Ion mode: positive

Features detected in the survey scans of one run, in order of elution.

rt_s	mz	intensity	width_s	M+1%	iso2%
892	545.153	1.7e1	7	-	-
892	523.475	1.6e1	4	-	-
892	689.087	1.5e1	7	-	-
893	536.476	2.9e1	8	-	-
893	618.542	2.3e1	5	-	-
893	596.571	2.0e1	3	-	-
893	768.402	1.5e1	8	-	-
893	468.245	2.7e1	10	-	-
893	486.262	2.6e1	14	-	-
893	480.416	2.5e1	3	-	-
893	504.416	1.9e1	12	-	-
893	466.239	1.9e1	4	-	-
894	245.875	3.0e1	6	-	-
894	529.216	2.8e1	7	-	-
895	552.506	3.9e1	8	-	-
895	616.527	2.0e1	4	-	-
895	1023.372	1.6e1	6	-	-
895	608.566	3.4e1	10	-	-
895	566.517	2.9e1	6	-	-
895	576.502	2.5e1	4	-	-
895	506.443	2.3e1	5	-	-
895	100.961	1.7e1	7	-	-
896	144.983	2.9e1	5	-	-
896	634.576	2.7e1	9	-	-
896	486.249	2.4e1	6	-	-
896	648.596	2.1e1	4	-	-
896	182.964	5.0e1	4	-	-
896	142.991	2.7e1	6	-	-
896	684.097	2.1e1	8	-	-
897	991.464	3.1e1	3	77	-
897	590.513	2.7e1	7	-	-
897	686.591	2.0e1	3	-	-
897	565.490	1.5e1	6	-	-
897	338.321	1.5e1	4	-	-
897	542.173	6.0e1	5	-	-
897	604.532	3.0e1	12	-	-
897	620.553	2.8e1	5	-	-
897	1025.392	2.6e1	5	-	-
897	313.892	1.8e1	6	-	-
898	145.954	3.9e1	5	-	-
898	524.481	3.2e1	6	-	-
898	638.593	2.3e1	6	-	-
898	682.094	2.1e1	4	-	-
898	537.472	2.0e1	11	-	-
898	540.161	1.8e1	7	-	-
898	635.566	1.7e1	5	-	-
898	523.197	1.4e1	7	-	-
898	658.578	1.4e1	7	-	-
898	354.315	8.2e1	5	-	-
898	355.315	3.3e1	3	-	-
898	546.465	2.7e1	7	-	-
898	138.979	2.6e1	9	-	-
899	144.980	3.8e1	5	-	-
899	538.491	3.1e1	4	-	-
899	537.486	2.1e1	9	-	-
899	544.440	1.8e1	3	-	-
899	555.525	1.5e1	7	-	-
899	642.428	3.9e1	4	-	-
899	568.535	3.0e1	6	-	-
899	500.486	1.6e1	8	-	-
900	449.238	7.7e1	11	-	-
900	529.211	5.3e1	17	-	-
900	539.165	4.4e1	4	-	-
900	335.149	4.1e1	5	-	-
900	510.464	3.8e1	18	-	-
900	284.902	3.7e1	3	-	-
900	283.273	2.9e1	9	-	-
900	291.608	2.6e1	6	-	-
900	639.351	2.3e1	5	-	-
900	244.883	2.0e1	5	-	-
900	340.155	3.6e1	5	-	-
900	520.452	3.1e1	11	-	-
900	618.553	2.9e1	6	-	-
900	1013.433	1.9e1	15	-	-
901	599.384	4.8e1	3	-	-
901	533.400	3.8e1	5	-	-
901	617.365	1.9e1	3	-	-
901	543.163	7.6e1	18	36	-
901	336.302	4.8e1	3	-	-
901	580.525	3.6e1	15	-	-
901	580.170	3.6e1	4	-	-
901	687.086	2.7e1	4	-	-
901	558.461	1.8e1	2	-	-
901	573.454	1.5e1	4	-	-
902	736.410	7.4e1	7	-	-
902	354.319	4.9e1	3	-	-
902	991.465	4.6e1	5	-	-
902	542.171	4.5e1	5	-	-
902	534.464	3.8e1	14	-	-
902	616.530	3.0e1	4	-	-
902	634.566	2.8e1	5	-	-
902	100.959	2.0e1	4	-	-
902	1025.404	1.9e1	5	-	-
902	113.967	1.8e1	13	-	-
903	509.239	3.4e1	11	-	-
903	641.086	2.4e1	5	-	-
903	447.218	2.1e1	4	-	-
903	581.531	2.0e1	7	-	-
903	621.563	1.9e1	4	-	-
903	478.406	1.5e1	3	-	-
